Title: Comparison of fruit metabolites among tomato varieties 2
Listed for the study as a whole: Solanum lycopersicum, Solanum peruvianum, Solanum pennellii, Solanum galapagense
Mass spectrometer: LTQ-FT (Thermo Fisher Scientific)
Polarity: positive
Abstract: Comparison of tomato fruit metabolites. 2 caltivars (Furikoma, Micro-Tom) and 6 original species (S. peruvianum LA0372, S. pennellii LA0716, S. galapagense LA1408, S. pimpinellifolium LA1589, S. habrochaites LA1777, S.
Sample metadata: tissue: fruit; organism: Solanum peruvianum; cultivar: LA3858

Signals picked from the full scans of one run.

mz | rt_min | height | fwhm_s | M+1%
403.096 | 11.14 | 9.8e3 | 11 | -
234.061 | 11.14 | 4.5e3 | 19 | -
143.118 | 11.18 | 8.7e3 | 96 | -
377.045 | 11.18 | 3.6e3 | 13 | -
266.232 | 11.24 | 2.3e4 | 42 | -
810.377 | 11.24 | 1.2e4 | 105 | -
541.279 | 11.27 | 6.9e3 | 25 | -
324.207 | 11.30 | 1.3e4 | 33 | -
819.412 | 11.30 | 6.6e3 | 67 | -
245.077 | 11.34 | 3.5e4 | 8 | -
539.623 | 11.34 | 7.6e3 | 12 | -
540.600 | 11.34 | 5.1e3 | 14 | -
236.114 | 11.34 | 4.6e3 | 23 | -
268.061 | 11.37 | 4.5e3 | 25 | -
198.185 | 11.40 | 1.4e4 | 30 | -
551.852 | 11.43 | 7.9e3 | 19 | -
229.154 | 11.43 | 6.1e3 | 19 | -
325.113 | 11.43 | 5.6e3 | 17 | -
249.206 | 11.47 | 3.9e4 | 29 | -
294.264 | 11.47 | 2.7e4 | 15 | -
364.065 | 11.50 | 1.2e4 | 8 | -
239.212 | 11.50 | 7.1e3 | 23 | -
195.088 | 11.53 | 1.8e4 | 25 | -
207.159 | 11.53 | 9.9e3 | 32 | -
609.298 | 11.53 | 6.1e3 | 15 | -
609.308 | 11.53 | 3.2e3 | 13 | -
252.217 | 11.56 | 1.1e4 | 27 | -
142.097 | 11.56 | 9.4e3 | 21 | -
609.290 | 11.65 | 2.0e4 | 22 | -
224.186 | 11.65 | 8.1e3 | 87 | -
294.264 | 11.68 | 2.6e4 | 18 | -
176.055 | 11.71 | 3.7e4 | 13 | -
932.948 | 11.71 | 1.2e4 | 20 | -
420.125 | 11.74 | 6.2e4 | 9 | -
142.097 | 11.74 | 1.2e4 | 22 | -
437.151 | 11.74 | 1.1e4 | 7 | -
810.933 | 11.74 | 6.2e3 | 25 | -
511.176 | 11.77 | 3.3e4 | 9 | -
176.055 | 11.80 | 6.3e4 | 7 | -
267.107 | 11.80 | 2.8e4 | 9 | -
284.134 | 11.80 | 2.3e4 | 9 | -
382.029 | 11.80 | 8.5e3 | 23 | -
224.185 | 11.80 | 5.4e3 | 11 | -
195.088 | 11.83 | 1.8e4 | 15 | -
610.210 | 11.83 | 1.2e4 | 25 | -
612.207 | 11.83 | 8.6e3 | 40 | -
173.128 | 11.87 | 4.9e4 | 9 | -
322.106 | 11.90 | 2.5e4 | 7 | -
391.284 | 11.93 | 1.3e4 | 89 | -
753.064 | 11.93 | 6.0e3 | 9 | -
249.206 | 11.96 | 3.8e4 | 28 | -
195.088 | 11.96 | 1.6e4 | 15 | -
143.118 | 11.96 | 8.7e3 | 30 | -
205.082 | 11.99 | 3.3e4 | 9 | -
309.997 | 11.99 | 8.9e3 | 19 | -
294.264 | 12.01 | 2.7e4 | 22 | -
376.041 | 12.01 | 1.7e4 | 21 | -
241.155 | 12.01 | 1.6e4 | 21 | -
369.129 | 12.04 | 6.1e4 | 7 | -
182.081 | 12.04 | 3.8e4 | 7 | -
223.108 | 12.04 | 3.1e4 | 7 | -
233.113 | 12.04 | 9.4e3 | 7 | -
205.082 | 12.07 | 4.4e4 | 7 | -
392.129 | 12.07 | 3.7e4 | 8 | -
796.327 | 12.07 | 2.0e4 | 8 | -
903.936 | 12.07 | 1.4e4 | 10 | 105
324.207 | 12.07 | 1.1e4 | 25 | -
236.187 | 12.07 | 4.8e3 | 12 | -
328.125 | 12.13 | 4.7e4 | 8 | -
526.202 | 12.13 | 2.1e4 | 13 | -
142.097 | 12.15 | 1.2e4 | 23 | -
224.185 | 12.15 | 6.8e3 | 17 | -
313.175 | 12.18 | 2.3e4 | 6 | -
610.295 | 12.18 | 1.1e4 | 31 | -
386.289 | 12.26 | 3.8e4 | 13 | -
1238.769 | 12.26 | 2.1e4 | 8 | -
138.092 | 12.26 | 1.7e4 | 10 | -
810.877 | 12.26 | 1.2e4 | 157 | -
376.028 | 12.26 | 1.1e4 | 10 | -
195.087 | 12.34 | 1.2e4 | 10 | -
236.184 | 12.37 | 2.6e4 | 23 | -
380.036 | 12.40 | 5.0e3 | 39 | -
892.371 | 12.45 | 2.1e4 | 8 | -
252.217 | 12.48 | 1.3e4 | 39 | -
1101.659 | 12.48 | 6.8e3 | 18 | -
376.042 | 12.51 | 1.5e4 | 20 | -
185.165 | 12.53 | 6.4e4 | 5 | -
195.088 | 12.53 | 1.7e4 | 10 | -
173.128 | 12.56 | 4.3e3 | 11 | -
270.155 | 12.59 | 5.6e4 | 7 | -
505.249 | 12.59 | 3.4e4 | 5 | -
391.284 | 12.59 | 1.1e4 | 36 | -
204.087 | 12.59 | 8.5e3 | 13 | -
379.038 | 12.62 | 4.6e4 | 49 | -
249.206 | 12.62 | 3.5e4 | 37 | -
198.185 | 12.62 | 1.3e4 | 20 | -
143.118 | 12.62 | 9.2e3 | 21 | -
236.184 | 12.65 | 3.3e4 | 26 | -
376.041 | 12.71 | 1.8e4 | 37 | -
378.139 | 12.71 | 1.3e4 | 12 | -
360.129 | 12.71 | 1.2e4 | 10 | -
359.748 | 12.71 | 7.2e3 | 10 | -
235.170 | 12.71 | 3.3e3 | 15 | -
541.280 | 12.75 | 1.2e4 | 72 | -
1146.751 | 12.78 | 8.6e3 | 89 | -
609.242 | 12.78 | 4.6e3 | 13 | -
185.165 | 12.81 | 3.6e4 | 10 | -
143.118 | 12.81 | 7.2e3 | 11 | -
380.042 | 12.81 | 4.3e3 | 13 | -
221.092 | 12.87 | 3.4e4 | 6 | -
308.000 | 12.87 | 1.0e4 | 55 | -
250.209 | 12.87 | 5.6e3 | 15 | -
235.176 | 12.87 | 5.1e3 | 44 | -
266.232 | 12.91 | 2.8e4 | 41 | -
322.149 | 12.97 | 3.1e4 | 9 | -
885.364 | 12.97 | 1.8e4 | 8 | -
470.357 | 12.97 | 8.1e3 | 8 | -
277.087 | 12.97 | 5.8e3 | 13 | -
298.149 | 13.03 | 2.3e4 | 6 | -
195.088 | 13.06 | 1.8e4 | 35 | -
812.417 | 13.06 | 1.1e4 | 69 | -
266.232 | 13.10 | 2.6e4 | 14 | -
143.118 | 13.10 | 1.0e4 | 32 | -
269.812 | 13.10 | 7.4e3 | 22 | -
295.267 | 13.10 | 5.5e3 | 34 | -
540.946 | 13.13 | 3.3e4 | 103 | -
198.185 | 13.13 | 1.5e4 | 25 | -
378.042 | 13.13 | 6.6e3 | 87 | -
287.222 | 13.13 | 5.1e3 | 38 | -
609.290 | 13.16 | 2.2e4 | 74 | -
252.217 | 13.16 | 1.1e4 | 20 | -
268.061 | 13.16 | 7.9e3 | 33 | -
811.381 | 13.16 | 6.2e3 | 22 | -
236.184 | 13.19 | 3.2e4 | 14 | -
294.264 | 13.19 | 2.8e4 | 23 | -
279.159 | 13.19 | 7.2e3 | 22 | -
324.207 | 13.23 | 1.2e4 | 106 | -
207.159 | 13.23 | 1.1e4 | 20 | -
539.611 | 13.26 | 9.1e3 | 22 | -
551.853 | 13.26 | 5.6e3 | 22 | -
195.088 | 13.29 | 2.0e4 | 30 | -
541.280 | 13.33 | 1.4e4 | 24 | -
266.232 | 13.36 | 2.7e4 | 20 | -
810.432 | 13.36 | 1.1e4 | 82 | -
224.186 | 13.36 | 9.0e3 | 66 | -
199.029 | 13.36 | 5.7e3 | 22 | -
249.208 | 13.36 | 4.4e3 | 12 | -
376.041 | 13.39 | 1.9e4 | 14 | -
252.217 | 13.39 | 1.1e4 | 10 | -
198.185 | 13.43 | 1.4e4 | 22 | -
309.998 | 13.43 | 1.2e4 | 34 | -
380.036 | 13.43 | 6.1e3 | 38 | -
610.273 | 13.46 | 2.2e4 | 106 | -
398.180 | 13.46 | 2.2e4 | 10 | -
379.038 | 13.50 | 4.4e4 | 16 | 9
391.284 | 13.50 | 1.1e4 | 38 | -
819.413 | 13.50 | 7.0e3 | 40 | -
274.006 | 13.50 | 4.6e3 | 24 | -
294.264 | 13.53 | 3.0e4 | 146 | -
252.217 | 13.53 | 1.3e4 | 16 | -
268.061 | 13.53 | 5.7e3 | 16 | -
177.102 | 13.56 | 3.0e4 | 8 | -
236.114 | 13.56 | 7.2e3 | 72 | -
1139.647 | 13.56 | 7.0e3 | 50 | -
142.097 | 13.60 | 2.6e4 | 22 | -
1102.662 | 13.60 | 5.3e3 | 10 | -
541.281 | 13.63 | 1.1e4 | 14 | -
143.118 | 13.63 | 9.9e3 | 14 | -
545.944 | 13.63 | 5.2e3 | 14 | -
249.206 | 13.66 | 3.7e4 | 53 | -
207.159 | 13.66 | 1.2e4 | 38 | -
195.088 | 13.70 | 1.3e4 | 18 | -
198.185 | 13.73 | 1.6e4 | 26 | -
607.264 | 13.76 | 4.5e3 | 10 | -
215.848 | 13.79 | 7.5e3 | 32 | -
369.139 | 13.83 | 1.6e4 | 10 | -
382.029 | 13.83 | 1.2e4 | 62 | -
359.740 | 13.83 | 7.0e3 | 28 | -
359.749 | 13.86 | 8.8e3 | 40 | -
295.267 | 13.86 | 5.6e3 | 10 | -
142.097 | 13.90 | 2.9e4 | 30 | -
1120.722 | 13.90 | 5.4e3 | 16 | -
308.000 | 13.93 | 9.8e3 | 34 | -
1123.674 | 13.97 | 9.6e3 | 48 | -
609.298 | 13.97 | 8.4e3 | 34 | -
362.144 | 14.00 | 4.6e4 | 8 | -
345.118 | 14.00 | 2.9e4 | 8 | -
266.232 | 14.00 | 2.5e4 | 41 | -
199.029 | 14.00 | 7.0e3 | 10 | -
376.041 | 14.03 | 1.8e4 | 32 | -
1119.723 | 14.03 | 1.1e4 | 106 | -
143.118 | 14.03 | 1.1e4 | 26 | -
249.206 | 14.07 | 3.4e4 | 22 | 18
207.159 | 14.07 | 1.2e4 | 40 | -
1103.698 | 14.07 | 1.0e4 | 24 | -
239.212 | 14.07 | 8.7e3 | 54 | -
269.813 | 14.07 | 8.0e3 | 42 | -
376.045 | 14.07 | 5.6e3 | 28 | -
267.236 | 14.10 | 4.6e3 | 20 | -
142.097 | 14.14 | 2.5e4 | 8 | -
